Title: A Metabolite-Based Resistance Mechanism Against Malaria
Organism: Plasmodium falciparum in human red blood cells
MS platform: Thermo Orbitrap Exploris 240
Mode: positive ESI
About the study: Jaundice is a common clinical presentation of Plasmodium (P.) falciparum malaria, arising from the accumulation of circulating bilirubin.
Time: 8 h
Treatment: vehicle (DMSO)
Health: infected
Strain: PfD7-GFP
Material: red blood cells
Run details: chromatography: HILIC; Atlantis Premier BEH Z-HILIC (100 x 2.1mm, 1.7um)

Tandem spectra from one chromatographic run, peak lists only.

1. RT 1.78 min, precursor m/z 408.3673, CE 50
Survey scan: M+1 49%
#ProductMz, relative abundance
88.6591, 10000
272.9874, 8364
292.1997, 8193
260.6208, 7915

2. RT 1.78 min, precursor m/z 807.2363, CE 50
#ProductMz, relative abundance
616.1793, 10000
557.1625, 7500
498.1494, 6807
655.4570, 3650
91.8801, 3362
107.0327, 2766
114.9599, 2683

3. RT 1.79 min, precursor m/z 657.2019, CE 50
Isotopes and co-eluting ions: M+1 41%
#ProductMz, relative abundance
498.1455, 10000
192.4103, 6958
128.2997, 6904
88.4776, 6084
78.7421, 5605
164.5551, 5264

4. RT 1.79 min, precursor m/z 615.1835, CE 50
#ProductMz, relative abundance
615.1829, 10000
497.1556, 8203
556.1702, 7759
496.1498, 5615
498.1498, 1652
557.1655, 1588
482.1321, 1321
495.1466, 1083
481.1279, 877
467.1071, 565
483.1349, 519
555.1686, 493
480.1160, 320
556.2801, 308
468.1110, 285
466.1042, 271
556.0585, 213
494.1346, 203
469.1182, 188
470.1311, 172
542.1510, 167
428.3775, 153
455.1021, 146
87.9119, 145
541.1526, 144
200.8275, 139
231.8181, 129
305.0102, 125

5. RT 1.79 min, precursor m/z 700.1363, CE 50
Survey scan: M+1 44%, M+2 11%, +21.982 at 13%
#ProductMz, relative abundance
610.1503, 10000
498.1506, 8589
77.0606, 7695
291.3390, 7642
393.2658, 7061
160.8901, 6812
167.2015, 6343

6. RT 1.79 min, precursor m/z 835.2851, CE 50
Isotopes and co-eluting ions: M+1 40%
#ProductMz, relative abundance
616.1744, 10000
557.1631, 7144
498.1489, 4817
497.1413, 3472
483.1268, 1315
482.1164, 524
468.1024, 510
157.1184, 327
564.3585, 302

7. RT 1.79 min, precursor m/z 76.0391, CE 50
#ProductMz, relative abundance
76.0393, 10000
66.7724, 4041
48.8778, 3542
44.2666, 3145

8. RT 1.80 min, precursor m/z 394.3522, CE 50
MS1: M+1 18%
#ProductMz, relative abundance
124.5256, 10000
235.6707, 9590
121.4921, 9404
362.0461, 8560
59.8375, 7627

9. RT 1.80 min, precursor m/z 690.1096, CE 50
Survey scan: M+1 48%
#ProductMz, relative abundance
616.1788, 10000
498.1491, 8467
557.1603, 7441
610.1384, 5410
598.2882, 5073
445.5243, 4729
400.8814, 4570
310.3731, 4197
320.2232, 4121

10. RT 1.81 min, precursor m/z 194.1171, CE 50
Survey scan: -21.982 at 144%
#ProductMz, relative abundance
135.0441, 10000
194.1181, 4438
58.0652, 2098
56.9083, 1522

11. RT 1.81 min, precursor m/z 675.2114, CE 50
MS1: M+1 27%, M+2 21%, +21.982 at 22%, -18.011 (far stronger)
#ProductMz, relative abundance
617.1816, 10000
499.1531, 7109
558.1650, 6069
665.0803, 6064
498.1449, 6016
229.1331, 5747
178.8323, 5103

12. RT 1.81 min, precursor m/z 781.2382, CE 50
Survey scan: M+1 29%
#ProductMz, relative abundance
614.1797, 10000
555.1688, 7305
496.1555, 4504
495.1468, 3323
481.1309, 1304
525.0796, 868
111.0812, 776

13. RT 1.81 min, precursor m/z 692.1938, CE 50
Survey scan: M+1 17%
#ProductMz, relative abundance
614.1811, 10000
555.1738, 5474
496.1571, 5420
498.1588, 3726
154.8465, 3362
557.1675, 3022
94.0674, 2644
201.0833, 2537

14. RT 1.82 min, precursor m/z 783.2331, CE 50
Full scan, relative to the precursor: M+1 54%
#ProductMz, relative abundance
616.1758, 10000
557.1625, 6387
498.1498, 4888
497.1419, 3105
483.1260, 914
482.1172, 383
468.1049, 282
657.2015, 155
496.1347, 128
484.1348, 113
497.2359, 105
469.1105, 105

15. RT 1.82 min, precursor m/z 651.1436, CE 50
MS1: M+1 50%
#ProductMz, relative abundance
615.1666, 10000
483.1287, 6406
557.1645, 6313
497.1427, 5269
498.1528, 4644
542.1407, 3484
482.1147, 3069
592.1334, 2571
651.1465, 2489
556.1577, 1628
616.1789, 1499
483.2062, 1479
564.9069, 1283
541.1225, 1261
105.8568, 1214
86.0496, 1185
271.0260, 1182
458.4286, 1147

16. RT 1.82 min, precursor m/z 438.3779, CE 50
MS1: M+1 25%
#ProductMz, relative abundance
89.0599, 10000
357.8830, 5093
358.7697, 5044
51.0790, 4751
118.8838, 4480

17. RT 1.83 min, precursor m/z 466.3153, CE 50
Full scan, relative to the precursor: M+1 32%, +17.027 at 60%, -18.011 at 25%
#ProductMz, relative abundance
110.8652, 10000
349.0836, 8350

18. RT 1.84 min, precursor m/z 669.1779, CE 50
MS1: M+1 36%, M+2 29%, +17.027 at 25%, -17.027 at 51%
#ProductMz, relative abundance
557.1672, 10000
616.1758, 6909
498.1492, 5596
97.9488, 3333
139.8793, 2883
215.9893, 2805

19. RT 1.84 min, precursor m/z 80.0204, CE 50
#ProductMz, relative abundance
63.9977, 10000
80.0206, 8903
62.0141, 6010
65.0012, 5395
64.9971, 5192
62.0101, 2112

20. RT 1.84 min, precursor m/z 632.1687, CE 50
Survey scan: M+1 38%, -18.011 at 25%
#ProductMz, relative abundance
632.1673, 10000
573.1625, 4382
220.0305, 2859
128.9923, 2732
189.1285, 2507

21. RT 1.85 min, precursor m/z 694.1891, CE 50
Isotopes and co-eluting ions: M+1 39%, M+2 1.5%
#ProductMz, relative abundance
616.1766, 10000
557.1619, 7710
498.1495, 6167
497.1410, 3921
483.1262, 1007
482.1197, 659
468.1055, 421
496.1397, 285
294.1709, 263
195.1405, 249
352.7854, 245

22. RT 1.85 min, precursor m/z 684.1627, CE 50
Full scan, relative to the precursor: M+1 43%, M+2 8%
#ProductMz, relative abundance
521.1393, 10000
594.1686, 6030
498.1488, 2173
612.1823, 2144
656.1721, 1788
638.1565, 1423
579.1470, 1205
497.1417, 950
562.1640, 746
519.5034, 621
136.0547, 605
144.1706, 578
128.1225, 548
128.1344, 531
94.0324, 529
363.3825, 527

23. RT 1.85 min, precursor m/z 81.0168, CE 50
#ProductMz, relative abundance
81.0169, 10000
65.9934, 2269
63.0063, 1255
42.0336, 179
67.0475, 173

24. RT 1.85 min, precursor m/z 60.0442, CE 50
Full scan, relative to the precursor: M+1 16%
#ProductMz, relative abundance
60.0443, 10000
43.0178, 3633
42.0338, 140

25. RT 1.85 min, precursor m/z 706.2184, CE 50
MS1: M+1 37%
#ProductMz, relative abundance
617.1792, 10000
616.1727, 7368
463.9928, 5073
285.7022, 4841

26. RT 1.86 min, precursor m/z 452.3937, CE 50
#ProductMz, relative abundance
302.4056, 10000
387.8133, 9604

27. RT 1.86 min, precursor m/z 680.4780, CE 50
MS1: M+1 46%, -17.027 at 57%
#ProductMz, relative abundance
246.1963, 10000
78.9760, 8096
411.8837, 7988
219.8938, 6938
142.9372, 6792

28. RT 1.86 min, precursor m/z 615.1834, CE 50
#ProductMz, relative abundance
615.1832, 10000
556.1703, 6157
497.1559, 5952
496.1507, 4221
498.1497, 1680
557.1632, 1349
482.1303, 1118
495.1438, 725
481.1266, 648
555.1658, 486
483.1314, 432
467.1100, 429
480.1213, 299
468.1161, 223
556.2828, 176
494.1307, 147
466.1002, 144
465.0990, 114
132.1439, 111
497.2361, 93

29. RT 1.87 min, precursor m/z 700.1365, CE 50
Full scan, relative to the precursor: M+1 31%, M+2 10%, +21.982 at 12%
#ProductMz, relative abundance
557.1625, 10000
610.1445, 9502
184.9013, 8403
149.8839, 8364

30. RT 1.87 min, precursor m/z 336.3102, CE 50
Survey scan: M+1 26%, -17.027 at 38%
#ProductMz, relative abundance
111.1017, 10000
125.0556, 9316
52.1902, 9277

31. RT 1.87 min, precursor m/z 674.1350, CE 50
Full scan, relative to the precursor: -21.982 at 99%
#ProductMz, relative abundance
557.1638, 10000
616.1771, 9536
498.1513, 6914
521.1421, 3120
535.0086, 2661
637.8569, 2507
266.8362, 2473
369.8974, 2340
399.9511, 2152
384.0060, 2080

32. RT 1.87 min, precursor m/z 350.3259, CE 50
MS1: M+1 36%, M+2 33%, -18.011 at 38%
#ProductMz, relative abundance
56.2662, 10000
60.1330, 8843
192.4853, 8623
105.1328, 8584
66.9485, 8325
80.0117, 8271

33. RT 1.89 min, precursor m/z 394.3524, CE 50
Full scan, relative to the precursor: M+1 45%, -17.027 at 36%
#ProductMz, relative abundance
89.0598, 10000
134.0968, 9165
198.9599, 8682
72.2843, 7842
66.2803, 7773
65.5661, 7324
66.2436, 6836

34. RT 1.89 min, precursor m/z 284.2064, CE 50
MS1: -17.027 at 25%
#ProductMz, relative abundance
114.0383, 10000
110.9030, 9858
50.7741, 9795

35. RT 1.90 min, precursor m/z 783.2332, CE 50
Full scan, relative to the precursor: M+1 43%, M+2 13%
#ProductMz, relative abundance
616.1756, 10000
557.1626, 7397
498.1498, 5737
497.1422, 3442
483.1259, 1292
482.1196, 391
468.1038, 318
657.2028, 196
496.1385, 166
484.1318, 126
471.1241, 110
481.1079, 107
469.1114, 104

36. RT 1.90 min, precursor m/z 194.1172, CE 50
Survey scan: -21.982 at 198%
#ProductMz, relative abundance
135.0444, 10000
194.1175, 5049
107.0493, 2952
64.0715, 1732

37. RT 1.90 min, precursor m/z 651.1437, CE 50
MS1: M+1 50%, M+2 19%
#ProductMz, relative abundance
615.1683, 10000
557.1623, 6348
497.1427, 4929
483.1232, 4810
498.1499, 3665
651.1436, 2910
541.1328, 2842
482.1182, 2805
542.1431, 2681
592.1351, 1931
556.1506, 1866
616.1723, 1390
481.1129, 1298
555.1547, 1250
405.9209, 1216
600.1409, 1171
376.4355, 984
497.8007, 984
163.0627, 972
112.1455, 907

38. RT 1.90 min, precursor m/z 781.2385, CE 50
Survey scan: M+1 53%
#ProductMz, relative abundance
614.1811, 10000
555.1659, 8101
496.1557, 5098
495.1481, 2742
481.1326, 1310
110.1296, 773
774.5870, 683

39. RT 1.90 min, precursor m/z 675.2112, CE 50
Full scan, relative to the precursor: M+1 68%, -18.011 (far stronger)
#ProductMz, relative abundance
617.1793, 10000
558.1631, 9736
498.1462, 8047
499.1584, 7510
457.2029, 6084
151.0914, 6040
350.3942, 5796

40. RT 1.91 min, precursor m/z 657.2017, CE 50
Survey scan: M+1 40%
#ProductMz, relative abundance
498.1470, 10000
508.0717, 8716
380.9037, 7876
120.5210, 7856
131.7943, 7334
